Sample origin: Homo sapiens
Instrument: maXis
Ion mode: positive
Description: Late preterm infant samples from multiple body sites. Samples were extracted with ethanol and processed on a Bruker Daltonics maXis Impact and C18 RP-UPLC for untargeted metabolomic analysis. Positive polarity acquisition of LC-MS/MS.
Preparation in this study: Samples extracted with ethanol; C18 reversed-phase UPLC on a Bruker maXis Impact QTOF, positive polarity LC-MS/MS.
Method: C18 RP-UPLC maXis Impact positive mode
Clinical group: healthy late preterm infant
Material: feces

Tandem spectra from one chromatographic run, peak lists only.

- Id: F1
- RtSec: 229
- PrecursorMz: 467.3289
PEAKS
89.0646 ... 75
102.0738 ... 12
103.0441 ... 9
105.0390 ... 16
124.0877 ... 23
131.0929 ... 11
133.0932 ... 100
144.0852 ... 19
149.0678 ... 21
155.1080 ... 9
166.1016 ... 13
177.1230 ... 29
196.1008 ... 10
207.0679 ... 13
218.1103 ... 9
221.1532 ... 15
233.0947 ... 19
251.0980 ... 11
261.1266 ... 22
265.1547 ... 12
277.1112 ... 19
283.0424 ... 17
289.1134 ... 9
344.1910 ... 36
365.1702 ... 9
447.2556 ... 17
447.7615 ... 10
465.2726 ... 49

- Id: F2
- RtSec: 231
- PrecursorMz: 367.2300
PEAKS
105.0402 ... 6
123.0868 ... 4
135.0893 ... 5
137.1039 ... 5
149.0683 ... 3
159.1264 ... 4
163.0853 ... 4
167.0800 ... 7
193.0964 ... 5
197.0219 ... 3
215.0333 ... 11
233.1245 ... 10
249.1633 ... 4
251.1385 ... 78
252.1399 ... 8
265.1562 ... 7
267.0698 ... 4
279.1737 ... 4
285.0798 ... 4
291.1744 ... 4
293.1533 ... 13
309.1873 ... 9
347.2109 ... 5
349.2187 ... 24
350.2281 ... 3
365.1572 ... 14
365.2135 ... 50
367.2302 ... 100

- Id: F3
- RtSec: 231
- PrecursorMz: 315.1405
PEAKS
92.0554 ... 4
93.0572 ... 2
95.0919 ... 1
105.0392 ... 37
106.0437 ... 2
107.0553 ... 2
108.0506 ... 10
109.0530 ... 3
109.0710 ... 2
110.0638 ... 1
127.0571 ... 1
139.0835 ... 1
141.0623 ... 2
145.1114 ... 1
149.0684 ... 100
150.0719 ... 8
154.0688 ... 3
155.0771 ... 3
156.0211 ... 3
156.0854 ... 34
157.0232 ... 2
157.0892 ... 7
158.0174 ... 10
158.0911 ... 4
215.0331 ... 1
220.0311 ... 3
245.1168 ... 3
313.0978 ... 7

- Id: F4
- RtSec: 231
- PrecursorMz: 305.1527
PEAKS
105.0388 ... 15
105.0791 ... 6
107.0907 ... 6
119.0945 ... 6
121.0723 ... 4
137.1031 ... 6
145.0727 ... 5
147.0872 ... 6
147.1249 ... 4
156.0886 ... 6
159.1311 ... 5
163.1195 ... 7
179.0135 ... 8
197.0280 ... 5
215.0361 ... 15
247.0973 ... 6
259.1006 ... 5
285.0780 ... 5
288.2083 ... 7
303.1404 ... 5
305.1544 ... 100

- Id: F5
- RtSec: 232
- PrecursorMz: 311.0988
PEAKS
92.0552 ... 21
93.0599 ... 2
108.0506 ... 37
109.0541 ... 2
110.0661 ... 3
120.0629 ... 2
124.0574 ... 1
125.0652 ... 3
126.0733 ... 1
127.0572 ... 3
141.0614 ... 4
149.0685 ... 1
154.0702 ... 10
155.0778 ... 8
156.0206 ... 39
156.0860 ... 100
157.0233 ... 2
157.0885 ... 6
158.0167 ... 1
173.0682 ... 7
218.0353 ... 7
230.0931 ... 5
236.0473 ... 1
245.1177 ... 10
246.1206 ... 1
311.0992 ... 16

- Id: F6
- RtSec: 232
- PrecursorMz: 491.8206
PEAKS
89.0655 ... 45
102.0726 ... 24
102.0985 ... 11
120.0888 ... 7
124.0879 ... 10
133.0932 ... 100
144.0843 ... 10
149.0682 ... 7
177.1241 ... 38
181.0567 ... 8
215.0335 ... 11
221.1435 ... 9
233.0928 ... 25
262.1431 ... 10
267.0699 ... 18
277.1110 ... 10
279.1385 ... 9
279.1707 ... 16
281.1519 ... 20
281.1888 ... 25
283.1664 ... 16
285.0804 ... 21
301.1127 ... 23
303.0519 ... 8
303.1584 ... 13
311.1010 ... 8
469.2745 ... 7
489.2974 ... 14

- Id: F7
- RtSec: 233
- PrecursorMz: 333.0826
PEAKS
77.0444 ... 1
81.0762 ... 1
93.0740 ... 1
105.0396 ... 31
106.0431 ... 4
109.1081 ... 3
121.1083 ... 2
125.0669 ... 3
137.1031 ... 1
149.0276 ... 1
149.0684 ... 100
150.0719 ... 10
179.0128 ... 1
181.0587 ... 3
197.0226 ... 4
213.1211 ... 2
215.0365 ... 3
227.1321 ... 2
230.0825 ... 1
241.1087 ... 3
255.1280 ... 6
256.1313 ... 1
267.0720 ... 1
285.0838 ... 3
301.1342 ... 2
331.1741 ... 2
331.2315 ... 4
333.0822 ... 2

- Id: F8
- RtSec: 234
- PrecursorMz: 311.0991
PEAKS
92.0549 ... 23
93.0605 ... 2
105.0402 ... 1
108.0508 ... 39
109.0541 ... 2
110.0668 ... 3
120.0629 ... 2
124.0578 ... 1
125.0658 ... 3
126.0728 ... 1
127.0573 ... 4
141.0618 ... 4
149.0681 ... 3
154.0704 ... 11
155.0775 ... 7
156.0205 ... 40
156.0858 ... 100
157.0230 ... 2
157.0580 ... 1
157.0884 ... 6
158.0170 ... 1
173.0683 ... 7
218.0354 ... 7
230.0931 ... 4
236.0480 ... 1
245.1177 ... 10
246.1190 ... 1
311.0988 ... 16

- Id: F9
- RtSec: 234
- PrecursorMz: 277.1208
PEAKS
81.0763 ... 2
93.0774 ... 2
99.9943 ... 2
103.0617 ... 3
105.0399 ... 4
105.0766 ... 4
119.0801 ... 7
120.0895 ... 6
131.0925 ... 3
145.1055 ... 2
147.0887 ... 3
161.1043 ... 2
199.0564 ... 2
211.0861 ... 4
214.1737 ... 3
215.0352 ... 4
225.1034 ... 4
232.1832 ... 19
233.1866 ... 4
237.1022 ... 2
245.1213 ... 2
275.1377 ... 2
277.1208 ... 100

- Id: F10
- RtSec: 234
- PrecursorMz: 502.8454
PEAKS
87.0487 ... 7
89.0652 ... 98
102.0719 ... 11
124.0885 ... 17
131.0773 ... 7
133.0931 ... 100
134.0971 ... 14
144.0852 ... 13
146.1036 ... 10
155.1084 ... 9
156.0220 ... 5
177.1216 ... 46
178.1254 ... 6
197.0287 ... 6
215.0355 ... 7
221.1534 ... 12
233.0912 ... 9
234.1009 ... 7
267.0685 ... 10
277.1213 ... 10
283.1966 ... 6
285.0804 ... 14
291.1721 ... 6
293.1547 ... 9
293.1857 ... 6
295.0662 ... 5
313.0786 ... 13
501.2866 ... 10

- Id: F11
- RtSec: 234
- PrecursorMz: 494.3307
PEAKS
73.0334 ... 11
80.0594 ... 13
87.0498 ... 10
89.0652 ... 100
102.0738 ... 20
124.0888 ... 22
133.0928 ... 99
146.1049 ... 13
149.0654 ... 9
177.1235 ... 27
197.0236 ... 18
215.0342 ... 15
233.0927 ... 22
241.1470 ... 36
267.0698 ... 27
277.1167 ... 8
281.1498 ... 13
283.1018 ... 9
283.1704 ... 10
285.0813 ... 30
301.1165 ... 18
303.0491 ... 18
305.0449 ... 9
457.1929 ... 10
475.1993 ... 36
491.2967 ... 17
491.7993 ... 9
492.2939 ... 8

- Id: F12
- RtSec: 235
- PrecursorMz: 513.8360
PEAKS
87.0495 ... 12
89.0654 ... 63
102.0741 ... 15
109.1078 ... 5
124.0888 ... 8
131.0793 ... 9
133.0931 ... 100
135.1261 ... 10
144.0866 ... 34
149.0694 ... 9
155.1082 ... 7
166.1011 ... 17
177.1223 ... 49
188.1138 ... 5
193.1680 ... 6
196.0963 ... 9
211.1842 ... 6
218.1094 ... 7
221.1493 ... 11
233.0869 ... 9
240.1280 ... 6
262.1422 ... 7
277.1184 ... 11
284.1576 ... 6
303.1372 ... 9
305.1548 ... 27
307.1650 ... 6
491.2929 ... 6

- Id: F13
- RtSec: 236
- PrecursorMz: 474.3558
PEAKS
87.0862 ... 2
89.0649 ... 11
125.1018 ... 2
131.1140 ... 7
133.0939 ... 16
175.1430 ... 2
177.1229 ... 4
197.1445 ... 2
221.1485 ... 2
227.1303 ... 1
233.0911 ... 11
254.1327 ... 2
257.1434 ... 2
259.1008 ... 2
261.1236 ... 3
263.1381 ... 3
265.1562 ... 15
267.0754 ... 1
267.1721 ... 6
269.1444 ... 1
271.1576 ... 7
284.1320 ... 2
285.1350 ... 1
299.0836 ... 2
299.1568 ... 100
300.1618 ... 13
301.1694 ... 2
457.3285 ... 3

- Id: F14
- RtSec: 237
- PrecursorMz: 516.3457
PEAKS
73.0343 ... 13
80.0603 ... 16
87.0490 ... 15
89.0653 ... 79
102.0735 ... 28
109.1053 ... 5
111.0808 ... 6
119.0929 ... 5
124.0894 ... 16
131.0795 ... 8
133.0938 ... 90
135.1236 ... 5
145.0599 ... 6
155.1100 ... 9
175.1075 ... 5
177.1215 ... 30
193.1692 ... 6
211.1826 ... 10
233.0916 ... 17
291.1064 ... 6
291.1395 ... 5
303.1306 ... 8
305.1523 ... 100
306.1563 ... 18
307.1694 ... 10
307.2099 ... 7
513.3125 ... 8
513.8076 ... 5

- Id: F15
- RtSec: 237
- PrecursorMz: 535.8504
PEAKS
73.0329 ... 5
87.0495 ... 10
89.0653 ... 71
102.0737 ... 14
124.0877 ... 11
131.0795 ... 9
133.0935 ... 100
134.0969 ... 5
144.0851 ... 25
155.1083 ... 10
166.1001 ... 15
175.1071 ... 8
177.1220 ... 54
188.1127 ... 7
210.1289 ... 6
218.1103 ... 7
221.1507 ... 13
233.0883 ... 8
240.1258 ... 5
249.1614 ... 4
323.1647 ... 10
325.1486 ... 5
325.1756 ... 5
329.1457 ... 5
513.3110 ... 7
513.8098 ... 5
533.3076 ... 9
534.3354 ... 6

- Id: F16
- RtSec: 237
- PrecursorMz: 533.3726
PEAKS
73.0336 ... 11
87.0495 ... 19
89.0647 ... 77
90.0696 ... 8
102.0745 ... 15
124.0877 ... 20
133.0932 ... 100
134.0974 ... 9
144.0859 ... 20
155.1100 ... 9
166.0989 ... 15
177.1227 ... 58
221.1523 ... 18
233.0905 ... 25
249.1614 ... 8
277.1141 ... 17
291.1387 ... 8
303.1306 ... 9
305.1539 ... 42
307.1679 ... 11
321.1454 ... 10
321.1878 ... 14
323.1678 ... 18
325.1442 ... 10
325.1819 ... 8
347.1837 ... 9
513.3016 ... 9
531.2987 ... 8

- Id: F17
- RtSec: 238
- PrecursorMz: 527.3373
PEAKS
73.0338 ... 8
87.0500 ... 9
89.0642 ... 62
102.0739 ... 23
111.0810 ... 8
124.0866 ... 11
133.0933 ... 100
135.0919 ... 10
137.0696 ... 10
139.0826 ... 8
144.0855 ... 8
146.1044 ... 9
155.1091 ... 11
177.1210 ... 29
178.1270 ... 8
181.0599 ... 12
233.0911 ... 8
249.1666 ... 8
267.1766 ... 11
277.1200 ... 10
297.1783 ... 9
303.1296 ... 20
305.1543 ... 16
317.1492 ... 8
319.1746 ... 10
321.1855 ... 10
371.2738 ... 8
525.2809 ... 16

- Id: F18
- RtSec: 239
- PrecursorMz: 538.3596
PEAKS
73.0348 ... 11
80.0592 ... 12
87.0487 ... 12
89.0652 ... 67
102.0747 ... 27
124.0877 ... 18
133.0937 ... 100
134.0951 ... 5
135.0878 ... 5
146.1040 ... 14
148.0128 ... 5
151.0474 ... 5
155.1091 ... 12
175.1088 ... 5
177.1231 ... 30
187.1240 ... 5
221.1478 ... 5
277.1128 ... 10
295.1684 ... 9
325.1446 ... 12
325.1810 ... 7
335.1989 ... 6
337.1222 ... 21
443.2325 ... 5
535.3216 ... 13
535.8158 ... 5
536.2890 ... 6
536.3341 ... 6

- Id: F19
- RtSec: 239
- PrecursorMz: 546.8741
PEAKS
73.0343 ... 2
80.0606 ... 4
87.0492 ... 3
89.0655 ... 29
90.0680 ... 2
102.0728 ... 4
111.0785 ... 2
124.0887 ... 8
133.0943 ... 45
134.0973 ... 2
144.0850 ... 4
146.1032 ... 2
155.1081 ... 3
166.1005 ... 2
175.1094 ... 2
177.1235 ... 16
178.1264 ... 2
221.1523 ... 4
233.0927 ... 16
234.0910 ... 2
237.1228 ... 2
265.1803 ... 2
335.1680 ... 2
335.2030 ... 8
337.1248 ... 100
337.2177 ... 2
338.1283 ... 15
545.3234 ... 6

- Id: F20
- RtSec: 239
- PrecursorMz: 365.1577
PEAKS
93.0754 ... 15
105.0403 ... 19
105.0761 ... 9
111.0865 ... 9
119.0906 ... 14
133.1098 ... 12
135.0898 ... 13
137.1051 ... 10
149.0671 ... 15
161.1060 ... 16
163.1194 ... 11
167.0805 ... 11
173.1087 ... 12
179.0110 ... 11
197.0226 ... 13
211.1187 ... 9
239.1367 ... 9
247.1020 ... 9
259.1017 ... 16
277.1129 ... 19
285.0803 ... 13
299.1016 ... 13
317.1097 ... 25
347.2066 ... 14
349.2207 ... 27
363.1980 ... 43
363.2367 ... 100
365.1588 ... 74

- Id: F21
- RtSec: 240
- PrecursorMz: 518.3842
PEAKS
87.0855 ... 11
89.0653 ... 100
95.0555 ... 7
117.0981 ... 13
123.0879 ... 7
131.0965 ... 7
131.1140 ... 48
133.0943 ... 64
149.0704 ... 8
166.1059 ... 6
175.1442 ... 20
177.1226 ... 38
203.1188 ... 8
233.0942 ... 15
259.0994 ... 7
267.1740 ... 6
277.1158 ... 9
279.1747 ... 7
305.1533 ... 34
307.1726 ... 13
307.2128 ... 6
309.1881 ... 13
317.1483 ... 6
337.1274 ... 11
462.2933 ... 7
501.3600 ... 24
515.2847 ... 6
516.3146 ... 15

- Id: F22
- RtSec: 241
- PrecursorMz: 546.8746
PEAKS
87.0511 ... 2
89.0660 ... 4
102.0736 ... 1
133.0936 ... 4
177.1206 ... 2
233.0926 ... 17
234.0956 ... 2
261.1181 ... 2
319.1693 ... 1
321.1415 ... 1
321.1876 ... 2
335.1732 ... 2
335.2036 ... 6
337.1243 ... 100
337.2116 ... 2
338.1282 ... 16
339.1345 ... 2
345.1869 ... 1
361.1843 ... 1
365.1636 ... 2
460.2785 ... 1
545.3126 ... 1

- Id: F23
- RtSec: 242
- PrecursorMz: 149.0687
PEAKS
77.0441 ... 15
95.0553 ... 26
96.0593 ... 2
105.0412 ... 100
106.0464 ... 6
147.0450 ... 1
149.0688 ... 16

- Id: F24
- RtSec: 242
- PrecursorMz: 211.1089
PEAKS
77.0445 ... 7
95.0549 ... 10
105.0403 ... 100
106.0429 ... 5
133.1089 ... 2
149.0689 ... 47
150.0721 ... 4

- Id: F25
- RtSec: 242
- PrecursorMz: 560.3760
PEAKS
80.0606 ... 10
87.0502 ... 12
89.0654 ... 45
102.0742 ... 20
117.1006 ... 6
124.0873 ... 11
133.0938 ... 56
137.0687 ... 6
144.0887 ... 6
149.0686 ... 15
165.1007 ... 6
177.1233 ... 23
233.0897 ... 10
249.1624 ... 30
285.0820 ... 7
333.2202 ... 6
335.2014 ... 17
337.1248 ... 100
338.1298 ... 16
347.1983 ... 11
349.1477 ... 7
349.1832 ... 18
349.2209 ... 20
351.1987 ... 7
351.2306 ... 10
385.2080 ... 7
557.3268 ... 6
557.8375 ... 9

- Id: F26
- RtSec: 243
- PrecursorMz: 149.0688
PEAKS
77.0443 ... 23
95.0551 ... 37
96.0585 ... 4
103.0611 ... 2
105.0417 ... 100
106.0449 ... 7
107.0466 ... 2
149.0688 ... 12

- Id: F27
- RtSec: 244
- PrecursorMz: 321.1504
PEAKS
81.0748 ... 5
95.0531 ... 6
99.0506 ... 3
105.0415 ... 5
105.0796 ... 3
109.0724 ... 3
109.1062 ... 3
119.0953 ... 4
121.0734 ... 4
121.1063 ... 4
123.0507 ... 5
125.1055 ... 4
141.1001 ... 4
145.1109 ... 4
149.0699 ... 3
149.1036 ... 4
173.1397 ... 4
177.1074 ... 4
197.0188 ... 4
226.1319 ... 4
319.1346 ... 4
319.1708 ... 4
321.1499 ... 100

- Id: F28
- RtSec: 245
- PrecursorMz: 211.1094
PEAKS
77.0438 ... 5
95.0550 ... 12
105.0401 ... 100
106.0438 ... 7
149.0689 ... 44
150.0718 ... 5
151.1190 ... 1

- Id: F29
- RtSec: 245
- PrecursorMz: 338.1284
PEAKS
93.0749 ... 20
105.0397 ... 40
121.0735 ... 28
123.0861 ... 19
125.1047 ... 38
130.0735 ... 100
133.1077 ... 25
135.0887 ... 22
151.1212 ... 31
163.0851 ... 21
176.0803 ... 81
197.0246 ... 20
205.1370 ... 21
215.0334 ... 48
267.0706 ... 24
279.1752 ... 19
335.2043 ... 25
336.2090 ... 51
338.1304 ... 84

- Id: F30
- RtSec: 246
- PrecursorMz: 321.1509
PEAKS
99.0554 ... 32
105.0399 ... 26
121.1072 ... 29
135.0868 ... 25
145.1099 ... 29
149.0726 ... 23
151.0800 ... 27
157.1107 ... 25
179.0822 ... 22
237.1245 ... 22
259.1084 ... 41
305.1627 ... 21
306.2262 ... 23
319.1331 ... 39
321.1552 ... 100

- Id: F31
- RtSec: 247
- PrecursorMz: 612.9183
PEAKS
89.0652 ... 12
124.0870 ... 3
129.0748 ... 6
133.0584 ... 3
133.0934 ... 14
144.0856 ... 2
149.0672 ... 3
175.1232 ... 2
177.1235 ... 8
201.1385 ... 2
221.1525 ... 4
255.0804 ... 3
267.1706 ... 3
281.1722 ... 8
297.1906 ... 3
299.1657 ... 5
303.1359 ... 3
309.1914 ... 3
337.1241 ... 9
347.2073 ... 2
351.2372 ... 2
385.2214 ... 4
391.2321 ... 2
403.2251 ... 5
404.1940 ... 2
609.3506 ... 2
611.2927 ... 5
611.3969 ... 100

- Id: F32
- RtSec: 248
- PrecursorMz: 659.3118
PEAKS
89.0659 ... 3
107.0556 ... 6
133.0737 ... 6
133.0937 ... 14
155.0807 ... 5
173.0927 ... 4
177.1238 ... 3
181.0612 ... 100
182.0630 ... 9
199.0749 ... 7
299.1594 ... 3
325.1210 ... 3
329.1181 ... 3
335.1681 ... 3
335.2056 ... 8
337.1292 ... 7
343.1254 ... 8
344.1273 ... 4
346.2832 ... 7
347.2018 ... 8
349.1365 ... 3
349.1824 ... 16
349.2183 ... 10
365.1635 ... 4
365.2090 ... 5
656.4014 ... 8
656.8947 ... 3
657.3970 ... 8

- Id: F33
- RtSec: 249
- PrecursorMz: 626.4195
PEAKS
89.0646 ... 22
102.0746 ... 9
107.0567 ... 11
124.0877 ... 7
131.0775 ... 3
133.0934 ... 21
149.0697 ... 4
151.0484 ... 66
152.0509 ... 5
165.1019 ... 5
169.0604 ... 8
177.1251 ... 6
191.0766 ... 4
299.1570 ... 4
301.1166 ... 5
309.1864 ... 7
313.1054 ... 5
337.1255 ... 9
399.2231 ... 5
401.1815 ... 5
479.0250 ... 3
541.0452 ... 9
559.0548 ... 4
622.0684 ... 5
623.0707 ... 100
623.3822 ... 6
623.8702 ... 4
624.0683 ... 24

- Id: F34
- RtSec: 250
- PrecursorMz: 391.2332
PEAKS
81.0767 ... 2
104.0794 ... 4
111.0519 ... 2
119.0929 ... 2
121.0739 ... 2
123.0870 ... 4
125.1045 ... 4
131.0935 ... 2
135.0892 ... 2
137.0672 ... 5
151.0892 ... 2
157.1131 ... 2
161.0719 ... 2
189.1252 ... 2
205.1382 ... 3
227.1423 ... 3
233.0922 ... 2
235.1070 ... 3
245.1542 ... 6
251.1417 ... 4
275.1005 ... 2
279.1335 ... 2
333.1933 ... 5
373.2225 ... 7
374.2299 ... 2
375.2388 ... 2
389.2753 ... 100
391.2332 ... 63

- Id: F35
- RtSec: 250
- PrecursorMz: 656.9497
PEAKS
87.0512 ... 7
89.0653 ... 25
107.0557 ... 6
117.0996 ... 4
124.0880 ... 7
131.0793 ... 4
133.0941 ... 46
144.0919 ... 5
159.1088 ... 4
177.1236 ... 17
181.0607 ... 100
182.0643 ... 8
199.0703 ... 7
221.1536 ... 9
301.1111 ... 4
313.1785 ... 4
325.1112 ... 6
337.1260 ... 8
338.1260 ... 6
343.1284 ... 13
347.1629 ... 5
347.2035 ... 5
349.2290 ... 4
429.1627 ... 5
539.2469 ... 4
557.2598 ... 6
558.2614 ... 4
655.4256 ... 26

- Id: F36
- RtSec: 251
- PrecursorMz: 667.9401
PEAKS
89.0656 ... 34
102.0733 ... 14
124.0886 ... 13
133.0937 ... 100
144.0870 ... 16
146.1022 ... 10
147.0538 ... 6
149.0702 ... 10
155.1088 ... 11
166.1002 ... 9
177.1215 ... 48
188.1177 ... 9
191.0859 ... 8
195.0648 ... 8
221.1501 ... 13
287.1582 ... 7
305.1526 ... 6
323.2029 ... 8
337.1258 ... 9
339.1856 ... 6
345.1533 ... 6
349.2252 ... 6
351.2020 ... 23
351.2319 ... 20
353.2241 ... 6
359.1745 ... 6
381.2071 ... 6
666.3934 ... 6

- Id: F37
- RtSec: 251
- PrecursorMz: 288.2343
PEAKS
60.0898 ... 1
84.0876 ... 2
85.0341 ... 100
86.0370 ... 7
95.0545 ... 1
95.0915 ... 2
102.0980 ... 1
105.0393 ... 2
109.0747 ... 1
109.1084 ... 2
123.0896 ... 2
127.1184 ... 6
129.0829 ... 2
135.0885 ... 1
144.1113 ... 14
145.1134 ... 1
149.1051 ... 1
162.1186 ... 1
215.0362 ... 3
229.0879 ... 2
229.1582 ... 11
259.1317 ... 1
288.2341 ... 16

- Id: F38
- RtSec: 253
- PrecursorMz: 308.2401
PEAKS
95.0927 ... 1
109.1063 ... 1
122.0679 ... 4
123.0747 ... 2
136.0829 ... 5
137.0919 ... 1
145.1095 ... 1
149.1030 ... 1
178.1332 ... 2
179.1411 ... 9
180.1434 ... 1
192.1494 ... 3
193.1531 ... 1
206.1662 ... 1
262.2321 ... 10
263.2342 ... 2
272.2159 ... 1
290.2286 ... 68
291.2318 ... 14
292.2347 ... 1
308.2399 ... 100

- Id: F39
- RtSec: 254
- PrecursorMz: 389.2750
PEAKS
99.0862 ... 2
105.0394 ... 2
105.0763 ... 2
107.0921 ... 2
121.1074 ... 2
131.0920 ... 1
133.1092 ... 1
137.1056 ... 2
145.1101 ... 2
149.0667 ... 2
149.1045 ... 2
151.1202 ... 2
155.1136 ... 2
159.1260 ... 2
191.1153 ... 2
209.1280 ... 1
217.0916 ... 12
218.0972 ... 2
227.1416 ... 2
233.1066 ... 2
235.1053 ... 6
247.1010 ... 3
251.0955 ... 2
333.1816 ... 2
353.2669 ... 3
371.2800 ... 2
387.2588 ... 5
389.2744 ... 100

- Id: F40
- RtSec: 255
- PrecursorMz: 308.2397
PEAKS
95.0927 ... 1
105.0394 ... 1
107.0918 ... 1
119.0933 ... 1
122.0674 ... 6
123.0744 ... 3
125.1027 ... 1
127.1209 ... 1
133.1091 ... 1
136.0836 ... 7
137.0923 ... 2
147.1244 ... 1
149.0945 ... 1
150.0993 ... 2
163.1158 ... 1
178.1321 ... 3
179.1404 ... 13
180.1453 ... 2
190.1350 ... 1
192.1497 ... 5
205.1585 ... 1
206.1643 ... 1
262.2317 ... 13
263.2347 ... 2
290.2282 ... 68
291.2323 ... 11
292.2318 ... 2
308.2400 ... 100

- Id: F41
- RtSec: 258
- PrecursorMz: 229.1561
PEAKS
69.0743 ... 5
79.0598 ... 8
81.0741 ... 10
83.0573 ... 5
91.0582 ... 12
95.0548 ... 17
95.0901 ... 5
97.0707 ... 6
105.0396 ... 100
105.0765 ... 15
106.0427 ... 11
107.0919 ... 6
109.1047 ... 8
119.0906 ... 12
121.1085 ... 9
123.0859 ... 5
127.0839 ... 6
129.0756 ... 7
133.1086 ... 9
147.1238 ... 16
149.0239 ... 7
149.0671 ... 67
149.1020 ... 8
150.0718 ... 8
157.1060 ... 7
175.1221 ... 12
197.0234 ... 21
215.0329 ... 16

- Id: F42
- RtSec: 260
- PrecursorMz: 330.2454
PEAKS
95.0535 ... 2
95.0908 ... 3
97.0699 ... 3
105.0392 ... 23
107.0930 ... 3
121.0715 ... 3
121.1067 ... 4
123.0885 ... 2
125.0671 ... 16
127.1189 ... 8
131.0926 ... 3
135.1231 ... 3
145.1087 ... 3
149.0680 ... 100
149.1040 ... 4
150.0719 ... 3
155.1156 ... 3
161.1040 ... 2
163.1212 ... 10
173.1080 ... 2
181.1320 ... 7
183.1451 ... 3
191.1163 ... 10
197.1290 ... 3
209.1281 ... 47
210.1314 ... 5
277.1961 ... 3
295.2068 ... 4

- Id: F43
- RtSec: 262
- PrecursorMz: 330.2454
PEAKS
95.0904 ... 5
105.0394 ... 26
105.0753 ... 3
106.0421 ... 4
107.0910 ... 2
121.1075 ... 3
125.0659 ... 13
127.1185 ... 3
130.1296 ... 15
131.0932 ... 3
149.0673 ... 100
149.1037 ... 5
150.0700 ... 7
155.1166 ... 2
163.1210 ... 6
181.1321 ... 4
191.1168 ... 5
209.1279 ... 29
210.1346 ... 3
213.0539 ... 2
215.0337 ... 2
231.0656 ... 5
245.0840 ... 3
249.0751 ... 2
259.1005 ... 6
277.1107 ... 13
277.1963 ... 3
295.2077 ... 3

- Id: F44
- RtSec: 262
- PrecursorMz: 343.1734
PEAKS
93.0749 ... 8
95.0553 ... 6
95.0900 ... 7
97.0704 ... 6
99.0498 ... 5
105.0391 ... 100
105.0762 ... 7
106.0432 ... 8
107.0909 ... 9
121.1073 ... 11
123.0841 ... 7
125.1029 ... 10
127.1175 ... 5
131.0924 ... 18
133.1089 ... 9
135.0902 ... 9
145.1112 ... 7
149.1031 ... 23
151.1211 ... 6
153.1003 ... 7
155.1141 ... 5
159.1260 ... 6
163.0838 ... 88
163.1201 ... 8
165.1372 ... 9
189.1378 ... 6
207.1467 ... 6
277.1131 ... 8

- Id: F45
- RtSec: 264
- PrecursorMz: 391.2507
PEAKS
83.0911 ... 48
93.0735 ... 21
105.0375 ... 21
107.0895 ... 34
111.0867 ... 51
125.1014 ... 52
129.0969 ... 24
131.0920 ... 29
133.1067 ... 19
135.0869 ... 29
139.0840 ... 18
149.1037 ... 58
153.0979 ... 22
157.0954 ... 69
171.1121 ... 22
175.1084 ... 26
189.1214 ... 75
203.1396 ... 53
213.1230 ... 30
215.0347 ... 18
217.1567 ... 50
227.1386 ... 55
231.1323 ... 65
245.1520 ... 75
277.1095 ... 19
373.2129 ... 18
373.2422 ... 25
389.2119 ... 100

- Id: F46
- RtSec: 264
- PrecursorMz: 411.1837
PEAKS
81.0744 ... 14
91.0584 ... 10
93.0725 ... 10
95.0539 ... 18
97.1083 ... 8
105.0740 ... 8
107.0911 ... 13
109.0713 ... 12
125.1014 ... 17
131.0910 ... 38
133.1067 ... 8
135.0888 ... 10
137.1042 ... 9
149.1039 ... 60
161.1037 ... 10
167.1150 ... 11
183.1065 ... 8
189.1301 ... 9
209.1283 ... 15
231.1088 ... 24
291.1340 ... 49
351.1599 ... 100
352.1639 ... 17
374.2425 ... 7
409.2012 ... 9
409.2449 ... 21
409.2784 ... 44
411.1841 ... 72

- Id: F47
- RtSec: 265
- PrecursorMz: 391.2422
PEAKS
81.0755 ... 20
83.0902 ... 88
95.0910 ... 23
97.1061 ... 35
107.0903 ... 34
111.0860 ... 74
125.1023 ... 100
129.0979 ... 24
131.0919 ... 16
139.0811 ... 36
143.1140 ... 23
149.1024 ... 26
153.1005 ... 16
157.0946 ... 94
171.1094 ... 43
175.1054 ... 66
189.1224 ... 62
203.1394 ... 40
213.1236 ... 99
215.0340 ... 17
217.1561 ... 84
227.1396 ... 53
231.1353 ... 84
245.1498 ... 74
246.1555 ... 20
355.2298 ... 24
373.2405 ... 82
389.2128 ... 72

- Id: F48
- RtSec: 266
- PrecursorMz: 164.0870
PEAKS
77.0434 ... 22
78.0459 ... 2
95.0544 ... 31
96.0588 ... 2
105.0401 ... 100
106.0450 ... 8

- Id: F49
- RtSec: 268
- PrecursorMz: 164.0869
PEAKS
77.0427 ... 27
78.0464 ... 2
91.0586 ... 1
95.0540 ... 36
96.0570 ... 3
105.0402 ... 100
106.0432 ... 10

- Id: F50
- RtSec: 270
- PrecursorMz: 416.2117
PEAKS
93.0738 ... 4
95.0559 ... 4
99.0490 ... 7
105.0381 ... 19
111.0854 ... 4
123.0873 ... 4
125.0656 ... 5
125.1031 ... 9
131.0923 ... 4
137.0650 ... 4
145.0568 ... 4
145.1102 ... 5
147.0891 ... 3
149.0668 ... 100
150.0706 ... 14
151.0796 ... 3
159.0887 ... 4
189.0846 ... 4
197.0223 ... 6
209.1291 ... 6
215.0301 ... 4
233.1141 ... 4
255.1053 ... 3
258.1102 ... 6
263.0919 ... 3
296.1125 ... 15
313.1122 ... 8
414.3581 ... 56

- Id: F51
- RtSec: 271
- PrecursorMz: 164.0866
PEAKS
77.0434 ... 21
78.0465 ... 2
95.0538 ... 29
96.0566 ... 1
105.0404 ... 100
106.0435 ... 9
